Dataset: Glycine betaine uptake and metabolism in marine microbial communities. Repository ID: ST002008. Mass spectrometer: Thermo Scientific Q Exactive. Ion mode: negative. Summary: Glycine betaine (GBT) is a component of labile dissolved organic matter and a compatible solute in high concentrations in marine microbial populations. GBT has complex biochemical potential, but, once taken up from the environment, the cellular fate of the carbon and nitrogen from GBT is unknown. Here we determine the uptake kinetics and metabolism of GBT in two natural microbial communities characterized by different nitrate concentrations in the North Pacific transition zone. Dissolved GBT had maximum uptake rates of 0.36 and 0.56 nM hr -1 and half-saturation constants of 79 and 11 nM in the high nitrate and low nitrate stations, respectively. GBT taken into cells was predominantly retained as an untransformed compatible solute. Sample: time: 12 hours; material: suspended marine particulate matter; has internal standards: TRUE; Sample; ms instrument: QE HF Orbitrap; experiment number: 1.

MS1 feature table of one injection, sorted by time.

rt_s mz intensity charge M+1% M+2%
923 146.0349 2.5e5 - - -
923 190.0728 2.3e5 - - -
923 76.9867 1.7e5 - - -
923 152.0455 1.7e5 - - -
923 161.0823 1.6e5 - - -
923 193.0722 1.4e5 - - -
923 199.0618 1.3e5 - - -
923 84.0191 1.3e5 - - -
923 114.9349 1.3e5 - - -
923 160.0620 1.3e5 - - -
923 94.0285 1.2e5 - - -
923 110.0429 1.2e5 - - -
923 104.0242 1.0e5 - - -
923 115.0025 9.0e4 - - -
924 180.9572 3.2e5 - - -
925 190.9742 1.4e5 - - -
926 82.0285 7.7e5 - - -
926 111.0552 3.8e5 - - -
926 146.0713 3.0e5 - - -
926 166.0613 1.8e5 - - -
926 174.0665 1.5e5 - - -
926 96.0079 1.5e5 - - -
926 204.0886 1.4e5 - - -
926 205.0726 1.3e5 - - -
926 108.0555 1.2e5 - - -
926 98.0347 1.1e5 - - -
926 139.0502 1.0e5 - - -
926 198.9554 9.8e4 - - -
927 185.0824 1.7e5 - - -
927 214.9330 1.1e5 - - -
928 60.8694 6.3e5 - - -
928 272.9241 1.2e5 - - -
929 61.0172 4.4e5 - - -
929 141.0004 1.2e5 - - -
930 60.9667 8.4e5 - - -
930 105.9346 1.2e5 - - -
930 101.0343 1.0e5 - - -
931 103.0024 1.4e5 - - -
931 162.9591 8.3e4 - - -
934 60.8694 6.9e5 - - -
934 73.0282 2.4e5 - - -
935 61.0269 2.9e5 - - -
935 75.9933 2.2e5 - - -
935 222.9143 1.5e5 - - -
935 60.9730 1.5e5 - - -
936 112.9980 1.7e5 - - -
936 143.9146 1.2e5 - - -
936 265.9098 1.1e5 - - -
937 121.0283 3.9e5 - - -
937 61.0358 3.1e5 - - -
937 76.9901 2.9e5 - - -
937 210.0121 1.8e5 - - -
937 92.0493 1.6e5 - - -
937 114.9347 1.4e5 - - -
937 101.0231 1.0e5 - - -
938 227.8353 2.2e5 - - -
938 95.9789 1.2e5 - - -
939 90.0085 4.7e5 - - -
939 228.0888 1.9e5 - - -
939 171.1381 1.3e5 - - -
940 165.0185 7.2e5 - - -
940 213.0726 1.6e5 - - -
941 72.0078 1.7e5 - - -
942 131.0352 9.8e5 - - -
942 60.8695 6.6e5 - - -
942 162.0663 4.9e5 - - -
942 172.0620 3.8e5 - - -
942 137.0346 2.2e5 - - -
942 210.0781 1.9e5 - - -
942 225.0891 1.5e5 - - -
942 193.0724 1.5e5 - - -
942 120.0191 1.3e5 - - -
943 133.9839 1.1e5 - - -
943 237.1241 8.8e4 - - -
943 100.0028 8.7e4 - - -
944 114.9350 1.8e5 - - -
945 163.0616 1.0e6 - - -
945 66.0085 9.8e5 - - -
945 122.0348 8.2e5 - - -
945 130.0399 7.9e5 - - -
945 107.0238 6.4e5 - - -
945 159.0667 6.2e5 - - -
945 150.0663 6.2e5 - - -
945 138.0661 4.5e5 - - -
945 99.0187 4.4e5 - - -
945 189.0773 4.3e5 - - -
945 177.0774 3.7e5 - - -
945 161.0459 3.3e5 - - -
945 94.0285 2.4e5 - - -
946 115.0389 1.6e5 - - -
947 61.0367 1.7e5 - - -
948 60.9744 1.9e5 - - -
948 129.0910 1.3e5 - - -
948 128.0342 9.7e4 - - -
949 141.0003 1.0e5 - - -
950 60.8695 6.4e5 - - -
950 60.9773 2.1e5 - - -
950 222.9142 8.8e4 - - -
950 214.9331 8.3e4 - - -
951 61.0264 2.1e5 - - -
951 105.9347 1.9e5 - - -
951 265.9100 9.4e4 - - -
952 94.0034 2.6e5 - - -
952 227.8318 2.0e5 - - -
952 179.0565 1.4e5 - - -
953 136.0505 9.9e5 - - -
953 131.0352 9.4e5 - - -
953 148.0505 9.0e5 - - -
953 134.0349 7.2e5 - - -
953 82.0398 6.7e5 - - -
953 90.0085 6.3e5 - - -
953 150.0662 6.2e5 - - -
953 108.0191 5.9e5 - - -
953 159.0667 5.8e5 - - -
953 107.0239 5.8e5 - - -
953 175.0616 4.8e5 - - -
953 69.0081 3.3e5 - - -
953 121.0395 3.3e5 - - -
953 137.0345 2.6e5 - - -
953 152.0455 2.3e5 - - -
953 104.0242 2.1e5 - - -
953 164.0820 1.7e5 - - -
954 118.0399 6.4e5 - - -
954 130.0399 5.9e5 - - -
954 93.0081 5.9e5 - - -
954 147.0665 4.4e5 - - -
954 116.0242 3.3e5 - - -
954 133.0396 2.5e5 - - -
954 89.0133 2.3e5 - - -
954 134.0712 2.0e5 - - -
954 120.0191 2.0e5 - - -
954 339.9040 2.0e5 - - -
954 135.0664 1.7e5 - - -
954 178.0614 1.6e5 - - -
954 225.0888 8.5e4 - - -
955 119.0603 1.3e5 - - -
955 200.0570 1.3e5 - - -
956 123.9009 1.6e5 - - -
957 135.0301 1.4e5 - - -
957 256.9109 1.1e5 - - -
958 80.0104 1.7e5 - - -
958 60.8694 5.9e5 - - -
958 150.0299 1.4e5 - - -
958 61.0089 1.3e5 - - -
959 61.0267 2.1e5 - - -
959 129.0909 1.2e5 - - -
960 133.0589 1.8e5 - - -
960 162.9590 9.2e4 - - -
961 105.0445 9.5e5 - - -
961 81.0445 8.1e5 - - -
961 107.0432 6.5e5 - - -
961 123.0552 6.4e5 - - -
961 65.9971 6.4e5 - - -
961 110.0347 6.0e5 - - -
961 111.0551 5.8e5 - - -
961 125.0344 5.4e5 - - -
961 98.0235 5.4e5 - - -
961 69.0081 5.0e5 - - -
961 99.0188 4.9e5 - - -
961 76.9867 4.8e5 - - -
961 74.0234 4.6e5 - - -
961 97.0394 4.4e5 - - -
961 177.0773 4.3e5 - - -
961 111.0188 3.5e5 - - -
961 76.0027 3.3e5 - - -
961 146.0349 3.0e5 - - -
961 94.0034 2.8e5 - - -
961 96.0555 2.7e5 - - -
961 84.0190 2.7e5 - - -
961 164.0455 2.7e5 - - -
961 96.0079 2.6e5 - - -
961 113.0344 2.6e5 - - -
961 140.0455 2.5e5 - - -
961 161.0823 2.5e5 - - -
961 166.0613 2.3e5 - - -
961 123.0188 2.3e5 - - -
961 158.0462 2.0e5 - - -
961 139.0502 1.9e5 - - -
961 160.0619 1.9e5 - - -
961 185.0824 1.9e5 - - -
961 193.0723 1.8e5 - - -
961 179.0566 1.7e5 - - -
961 205.0726 1.7e5 - - -
961 204.0884 1.5e5 - - -
961 127.0501 1.4e5 - - -
961 151.0614 1.2e5 - - -
961 138.0185 1.2e5 - - -
961 156.0558 1.1e5 - - -
961 206.9519 9.8e4 - - -
962 95.0238 6.8e5 - - -
962 67.0289 3.2e5 - - -
962 101.0232 1.1e5 - - -
963 133.0508 6.5e5 - - -
963 108.0554 2.3e5 - - -
963 117.0192 2.2e5 - - -
963 191.0932 1.8e5 - - -
963 135.0666 1.7e5 - - -
963 151.0502 1.4e5 - - -
963 112.0392 1.4e5 - - -
963 103.0024 9.1e4 - - -
